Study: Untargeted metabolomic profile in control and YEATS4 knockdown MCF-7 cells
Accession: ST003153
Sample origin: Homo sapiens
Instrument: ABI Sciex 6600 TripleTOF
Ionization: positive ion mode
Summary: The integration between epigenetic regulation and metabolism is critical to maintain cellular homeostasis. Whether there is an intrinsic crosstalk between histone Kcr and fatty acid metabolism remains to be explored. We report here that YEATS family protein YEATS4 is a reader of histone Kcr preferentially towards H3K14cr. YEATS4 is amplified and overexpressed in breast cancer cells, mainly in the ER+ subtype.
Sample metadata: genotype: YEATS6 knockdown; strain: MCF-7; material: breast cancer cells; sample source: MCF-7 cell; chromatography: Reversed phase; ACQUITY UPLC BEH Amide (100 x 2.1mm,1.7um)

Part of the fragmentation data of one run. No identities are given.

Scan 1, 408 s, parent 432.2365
# peak_mz, rel. int. [%]
45.035, 19
70.067, 57
84.047, 19
89.061, 29
112.058, 19
113.046, 19
119.092, 38
127.091, 19
129.103, 19
133.089, 19
136.067, 19
138.060, 19
140.085, 19
155.089, 29
169.991, 19
172.837, 19
175.125, 19
186.139, 19
212.112, 29
229.096, 19
247.112, 19
260.098, 19
269.130, 19
271.161, 29
275.258, 19
277.129, 19
281.156, 19
286.162, 38
293.095, 19
304.174, 53
310.105, 19
317.121, 29
372.061, 19
372.194, 19
414.220, 29
432.231, 100

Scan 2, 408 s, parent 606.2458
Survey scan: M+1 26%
# peak_mz, rel. int. [%]
138.060, 28
186.087, 28
202.078, 100
204.103, 28
225.104, 28
286.160, 28
289.161, 28
303.031, 28
314.080, 15
318.936, 15
321.823, 28
322.134, 15
324.354, 15
325.071, 28
326.959, 15
327.089, 15
332.133, 15
338.787, 15
340.022, 15
341.698, 15
342.020, 15
343.344, 15
343.925, 15
347.010, 15
348.084, 57
348.244, 15
348.916, 15
354.877, 15
357.197, 15
359.101, 15
360.202, 15
364.099, 15
375.381, 15
400.343, 28
403.210, 28
464.244, 28

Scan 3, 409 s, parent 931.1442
# peak_mz, rel. int. [%]
138.061, 16
152.963, 16
177.044, 16
186.085, 40
187.082, 16
204.092, 100
205.104, 16
238.842, 8
306.089, 40
307.093, 24
322.096, 8
323.121, 8
324.069, 40
327.714, 8
334.676, 8
336.821, 8
339.856, 8
339.965, 8
347.825, 8
348.082, 8
349.328, 16
360.378, 8
361.671, 8
362.671, 8
376.997, 8
406.029, 16
608.123, 16
717.335, 8
719.078, 8
728.087, 32
779.086, 16
831.049, 16
847.011, 32
847.989, 16
865.016, 16
914.235, 16

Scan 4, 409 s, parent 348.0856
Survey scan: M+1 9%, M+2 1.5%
# peak_mz, rel. int. [%]
97.031, 4
136.067, 100

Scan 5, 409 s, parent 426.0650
# peak_mz, rel. int. [%]
97.033, 6
136.066, 100

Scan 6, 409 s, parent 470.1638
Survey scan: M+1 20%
# peak_mz, rel. int. [%]
76.024, 8
81.034, 8
97.031, 11
130.060, 11
136.066, 100
137.074, 4
140.042, 8
142.041, 8
162.031, 8
169.098, 4
170.029, 8
179.056, 15
180.060, 4
194.089, 8
208.067, 48
213.131, 8
214.028, 8
226.081, 15
238.085, 19
243.057, 11
245.075, 8
252.043, 8
256.088, 22
257.070, 8
269.068, 15
274.105, 19
289.063, 8
291.080, 24
311.093, 8
323.078, 8
336.099, 8
386.114, 36
398.124, 8
416.147, 8
434.138, 11
452.151, 8

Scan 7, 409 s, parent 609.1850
# peak_mz, rel. int. [%]
60.046, 2
96.045, 2
97.029, 2
126.058, 6
138.061, 10
139.064, 7
144.070, 10
145.074, 5
168.069, 7
169.076, 4
186.081, 45
187.087, 28
204.094, 100
205.098, 58
591.181, 3

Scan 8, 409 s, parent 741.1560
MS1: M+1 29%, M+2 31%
# peak_mz, rel. int. [%]
97.029, 3
126.058, 4
138.061, 7
144.067, 10
145.070, 3
168.076, 3
169.076, 4
186.083, 28
187.087, 15
204.094, 100
205.098, 23
405.024, 8

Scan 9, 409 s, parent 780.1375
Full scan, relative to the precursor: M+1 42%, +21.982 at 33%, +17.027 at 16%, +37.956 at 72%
# peak_mz, rel. int. [%]
97.034, 2
114.057, 2
126.063, 2
138.058, 2
144.070, 3
168.069, 3
186.085, 10
204.092, 100
376.113, 9
405.033, 16
608.123, 5
646.067, 2

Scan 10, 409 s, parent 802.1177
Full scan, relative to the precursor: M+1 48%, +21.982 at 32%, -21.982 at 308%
# peak_mz, rel. int. [%]
135.045, 6
162.055, 3
185.084, 3
186.074, 6
197.878, 3
204.092, 26
226.086, 6
241.259, 3
247.961, 3
261.835, 3
275.855, 3
296.936, 3
304.729, 3
345.859, 3
347.115, 3
348.079, 9
354.773, 6
373.730, 3
374.165, 3
376.116, 6
401.139, 3
423.198, 3
424.008, 3
425.696, 3
427.014, 100
428.011, 3
443.464, 3
455.115, 6
458.891, 3
483.227, 3
486.991, 3
493.981, 3
531.760, 3
599.008, 21
630.100, 55
651.713, 3

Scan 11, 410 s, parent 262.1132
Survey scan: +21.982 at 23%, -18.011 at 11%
# peak_mz, rel. int. [%]
44.056, 9
45.034, 9
56.051, 17
60.087, 9
70.035, 26
71.078, 9
74.027, 9
76.041, 17
84.048, 60
86.100, 26
88.041, 9
93.013, 9
97.060, 9
98.985, 9
101.077, 17
105.941, 9
115.051, 9
124.040, 17
130.058, 43
131.037, 9
133.064, 26
134.048, 9
136.021, 9
140.020, 9
142.036, 26
147.083, 26
152.043, 9
154.077, 9
158.956, 17
182.054, 9
184.975, 100
190.109, 9
201.922, 9
202.987, 17
203.110, 9
215.257, 9

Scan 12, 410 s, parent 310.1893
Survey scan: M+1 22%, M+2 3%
# peak_mz, rel. int. [%]
57.070, 2
60.989, 3
70.067, 100
76.022, 16
77.025, 3
78.017, 27
84.046, 17
85.048, 3
97.033, 3
98.061, 24
116.076, 26
118.013, 9
126.058, 19
130.051, 10
144.031, 4
146.011, 7
152.073, 2
162.024, 3
164.023, 13
167.126, 4
176.997, 3
180.074, 4
181.053, 4
195.122, 5
213.132, 86
226.077, 4
236.139, 2
246.111, 2
274.112, 2
310.191, 3

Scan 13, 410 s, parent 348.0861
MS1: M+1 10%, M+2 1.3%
# peak_mz, rel. int. [%]
97.031, 4
136.067, 100

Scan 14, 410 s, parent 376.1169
# peak_mz, rel. int. [%]
97.031, 4
136.067, 100

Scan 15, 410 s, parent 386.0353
# peak_mz, rel. int. [%]
56.056, 25
67.054, 50
70.067, 25
71.070, 25
76.888, 25
97.035, 25
126.057, 25
134.034, 25
136.062, 75
136.934, 100
138.051, 25
167.093, 25
175.119, 50
184.053, 25
186.083, 25
201.137, 25
204.090, 25
206.111, 25
208.069, 25
237.891, 21
244.186, 21
246.809, 21
247.266, 21
248.091, 21
249.776, 21
250.245, 21
250.981, 21
253.989, 21
261.959, 21
262.982, 21
264.075, 21
271.051, 21
271.243, 21
271.989, 25
278.194, 21
290.251, 25

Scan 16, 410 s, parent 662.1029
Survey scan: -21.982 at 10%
# peak_mz, rel. int. [%]
204.096, 3
226.075, 5
227.079, 3
296.960, 7
314.972, 5
329.018, 5
383.995, 3
427.010, 100

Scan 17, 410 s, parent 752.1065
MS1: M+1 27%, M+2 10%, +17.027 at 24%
# peak_mz, rel. int. [%]
136.067, 20
232.094, 17
348.084, 8
428.053, 100
444.109, 3
524.083, 57
542.091, 28
664.148, 3

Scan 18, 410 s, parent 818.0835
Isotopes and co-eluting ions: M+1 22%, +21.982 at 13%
# peak_mz, rel. int. [%]
43.926, 6
48.932, 6
106.974, 6
136.070, 6
147.085, 6
244.916, 6
276.750, 6
277.323, 6
295.774, 6
296.234, 6
300.769, 6
348.097, 11
429.107, 11
431.141, 6
437.779, 6
442.975, 6
449.215, 6
467.842, 6
480.776, 6
483.044, 6
484.942, 6
502.938, 6
503.118, 6
517.004, 11
562.009, 6
575.337, 6
580.039, 6
596.979, 6
601.214, 6
614.989, 100
638.008, 6
646.063, 28
666.885, 6
673.354, 6
748.853, 6
751.937, 6

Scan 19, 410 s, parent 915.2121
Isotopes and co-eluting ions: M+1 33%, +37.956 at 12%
# peak_mz, rel. int. [%]
60.886, 3
109.873, 3
145.913, 3
179.057, 3
190.232, 3
204.088, 5
270.764, 3
272.177, 3
307.132, 3
308.098, 100
313.256, 3
380.053, 3
384.204, 3
423.301, 3
455.879, 3
457.074, 3
472.446, 3
486.360, 3
511.182, 8
547.077, 3
563.999, 3
568.149, 3
601.351, 3
608.094, 3
615.003, 8
619.248, 3
646.048, 3
647.242, 3
655.344, 3
656.366, 3
665.148, 3
700.421, 3
701.980, 3
710.428, 3
710.904, 3
712.130, 8

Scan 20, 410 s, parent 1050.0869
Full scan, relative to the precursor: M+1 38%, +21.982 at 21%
# peak_mz, rel. int. [%]
288.797, 5
308.103, 10
318.330, 5
337.029, 5
360.802, 5
419.323, 5
421.952, 5
442.967, 5
457.083, 5
503.071, 5
581.041, 5
583.391, 4
585.103, 4
587.938, 4
588.975, 4
599.716, 5
646.073, 10
664.155, 5
702.092, 10
703.101, 5
712.111, 4
819.087, 5
825.281, 5
836.664, 5
842.585, 5
846.997, 100
847.156, 5
901.707, 5
910.133, 5
915.011, 10
915.220, 5
915.424, 5
927.116, 5
928.117, 10
1008.158, 5
1033.536, 5

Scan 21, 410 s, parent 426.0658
# peak_mz, rel. int. [%]
80.976, 3
97.031, 12
98.987, 8
136.065, 100

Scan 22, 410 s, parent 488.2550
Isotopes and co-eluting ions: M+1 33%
# peak_mz, rel. int. [%]
69.079, 4
70.068, 4
75.905, 4
84.082, 8
97.028, 8
116.074, 4
117.033, 4
129.106, 100
130.092, 4
136.065, 73
137.117, 4
166.881, 4
173.072, 4
198.131, 4
199.046, 4
202.137, 4
209.098, 4
226.130, 65
227.073, 8
233.042, 4
244.142, 42
245.087, 4
253.058, 4
262.135, 4
270.106, 4
295.004, 4
295.165, 8
313.161, 8
316.128, 4
337.161, 8
355.175, 17
373.194, 17
391.203, 12
470.243, 8
471.225, 8
488.250, 54

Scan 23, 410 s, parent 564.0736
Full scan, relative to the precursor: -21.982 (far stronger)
# peak_mz, rel. int. [%]
97.031, 7
110.072, 4
119.009, 4
123.059, 7
136.067, 19
155.084, 4
158.049, 4
171.112, 4
173.960, 4
198.987, 7
200.938, 25
201.054, 4
217.001, 11
219.062, 4
232.098, 11
239.079, 4
250.103, 32
252.741, 4
257.072, 4
296.964, 54
298.983, 4
306.084, 4
309.098, 4
314.015, 4
314.979, 49
346.130, 7
348.086, 7
352.052, 4
363.396, 4
392.059, 7
392.998, 4
428.051, 15
450.034, 100
468.006, 7
546.078, 7
564.076, 7

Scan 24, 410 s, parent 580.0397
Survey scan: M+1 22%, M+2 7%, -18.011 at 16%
# peak_mz, rel. int. [%]
42.025, 5
97.024, 5
136.067, 11
175.011, 5
178.077, 5
179.063, 11
193.099, 5
200.944, 11
226.275, 5
232.996, 5
234.927, 5
250.109, 11
286.994, 5
296.955, 11
311.019, 16
312.930, 11
314.969, 5
324.792, 5
330.953, 11
348.092, 11
350.014, 5
351.970, 5
367.084, 5
368.027, 11
377.201, 5
382.158, 5
386.044, 11
390.030, 5
408.061, 32
426.087, 11
447.988, 11
450.025, 16
465.995, 100
484.023, 11
562.052, 11
580.042, 11

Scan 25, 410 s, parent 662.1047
# peak_mz, rel. int. [%]
45.971, 25
50.980, 25
51.931, 25
101.061, 25
123.061, 50
124.067, 25
131.833, 50
216.881, 25
219.053, 25
223.166, 25
234.090, 25
247.094, 25
346.034, 25
348.081, 25
393.884, 25
398.463, 25
408.053, 25
426.026, 25
428.042, 50
430.949, 25
436.944, 21
438.788, 21
440.076, 21
466.023, 25
488.585, 21
489.577, 21
522.062, 100
528.704, 25
540.081, 25
542.301, 25
543.961, 25
562.385, 25
579.379, 50
580.333, 25
583.734, 25
644.103, 25

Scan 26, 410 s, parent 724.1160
# peak_mz, rel. int. [%]
97.033, 2
136.065, 31
232.092, 26
348.086, 3
428.053, 95
444.106, 4
524.077, 100
542.095, 33
602.065, 3
664.134, 3

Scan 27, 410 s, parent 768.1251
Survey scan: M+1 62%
# peak_mz, rel. int. [%]
48.915, 3
65.890, 3
88.902, 3
95.075, 3
97.030, 3
136.067, 17
141.872, 3
173.133, 3
232.096, 7
261.137, 10
330.069, 7
332.163, 10
341.103, 3
354.088, 7
370.917, 3
410.048, 3
411.193, 3
415.370, 3
416.212, 3
428.051, 17
433.988, 3
437.247, 3
439.038, 3
452.058, 7
488.032, 7
508.025, 7
510.988, 3
514.011, 3
519.019, 3
531.040, 10
532.038, 62
558.260, 13
602.055, 10
628.065, 54
646.073, 100
768.128, 43

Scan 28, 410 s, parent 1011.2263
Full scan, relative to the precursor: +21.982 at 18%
# peak_mz, rel. int. [%]
524.077, 3
542.085, 6
664.141, 100
1011.234, 2

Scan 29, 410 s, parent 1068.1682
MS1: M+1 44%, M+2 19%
# peak_mz, rel. int. [%]
348.089, 4
524.071, 3
542.085, 9
664.137, 100
1011.230, 3
1068.172, 10

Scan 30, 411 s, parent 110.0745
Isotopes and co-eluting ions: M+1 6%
# peak_mz, rel. int. [%]
42.036, 23
47.027, 10
51.946, 10
52.958, 10
53.072, 10
54.033, 10
56.051, 100
57.904, 10
64.974, 10
66.037, 34
66.925, 10
68.049, 10
69.044, 11
70.953, 10
71.988, 10
73.059, 10
74.960, 10
81.048, 96
82.062, 23
82.911, 10
83.063, 91
89.047, 10
92.093, 10
93.049, 57
94.059, 10
97.095, 10
98.878, 10
99.911, 10
100.014, 10
103.985, 10
106.907, 10
110.073, 34

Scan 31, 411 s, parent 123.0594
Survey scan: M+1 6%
# peak_mz, rel. int. [%]
42.034, 3
53.040, 14
78.035, 32
80.051, 100
96.045, 3
106.031, 3
123.059, 14

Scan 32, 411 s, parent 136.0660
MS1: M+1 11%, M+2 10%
# peak_mz, rel. int. [%]
55.030, 2
65.017, 3
67.031, 7
80.051, 7
82.041, 3
92.027, 15
94.042, 12
109.055, 4
119.036, 100
136.066, 35

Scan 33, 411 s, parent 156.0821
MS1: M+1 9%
# peak_mz, rel. int. [%]
56.051, 14
66.035, 2
68.052, 3
81.048, 9
82.055, 23
83.062, 68
93.047, 39
95.063, 12
110.075, 100

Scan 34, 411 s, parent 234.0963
# peak_mz, rel. int. [%]
56.050, 11
78.036, 3
80.050, 5
82.054, 2
83.066, 4
84.046, 21
93.049, 3
106.033, 3
110.076, 14
111.044, 3
123.058, 100
155.077, 2
173.085, 2

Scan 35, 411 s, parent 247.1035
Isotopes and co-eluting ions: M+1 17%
# peak_mz, rel. int. [%]
84.044, 8
119.039, 3
123.061, 4
136.066, 100
148.067, 11
149.074, 3
230.084, 3

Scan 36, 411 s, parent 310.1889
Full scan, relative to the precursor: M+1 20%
# peak_mz, rel. int. [%]
60.991, 4
70.068, 100
76.021, 11
78.019, 26
84.044, 15
98.063, 20
116.073, 25
118.013, 4
126.055, 23
130.055, 6
136.064, 2
144.031, 4
146.010, 6
162.028, 3
164.025, 14
167.121, 4
180.069, 5
181.056, 2
195.116, 3
213.126, 78
226.077, 2
247.067, 2

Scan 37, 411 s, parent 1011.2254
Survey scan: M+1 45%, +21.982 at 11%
# peak_mz, rel. int. [%]
524.074, 4
542.085, 7
646.063, 3
664.145, 100
1011.235, 3

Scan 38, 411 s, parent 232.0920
# peak_mz, rel. int. [%]
47.074, 16
69.037, 33
70.069, 82
71.077, 16
81.048, 16
85.034, 33
88.044, 16
93.034, 16
96.047, 16
97.033, 49
98.983, 16
110.047, 16
119.039, 49
133.108, 16
135.061, 33
136.067, 100
137.054, 33
148.067, 33
149.079, 33
152.135, 16
155.809, 16
156.067, 16
159.057, 16
160.140, 16
162.087, 33
165.168, 16
169.057, 16
172.121, 16
173.085, 16
174.085, 16
176.099, 33
186.089, 49
190.075, 33
204.098, 65
214.075, 82
215.064, 16

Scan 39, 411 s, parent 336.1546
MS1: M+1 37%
# peak_mz, rel. int. [%]
74.024, 2
84.046, 70
85.032, 2
87.056, 6
96.047, 2
98.989, 9
110.033, 2
111.057, 2
116.038, 3
126.058, 100
133.064, 29
138.058, 14
144.070, 6
168.070, 4
181.070, 2
184.973, 2
186.081, 4
204.094, 6
205.067, 2
223.078, 2

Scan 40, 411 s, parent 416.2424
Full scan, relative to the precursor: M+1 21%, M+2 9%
# peak_mz, rel. int. [%]
60.047, 2
70.066, 19
84.046, 2
112.089, 3
114.108, 2
115.089, 2
125.071, 2
126.060, 3
127.091, 2
129.061, 2
140.087, 2
155.087, 2
158.100, 2
173.107, 2
175.123, 6
212.149, 3
213.129, 2
242.124, 2
244.052, 2
244.178, 2
245.136, 2
255.153, 20
256.151, 2
269.162, 2
272.177, 4
285.131, 2
312.185, 4
329.201, 2
337.208, 2
340.185, 2
374.219, 2
381.200, 4
386.227, 2
398.231, 3
399.213, 11
416.247, 100
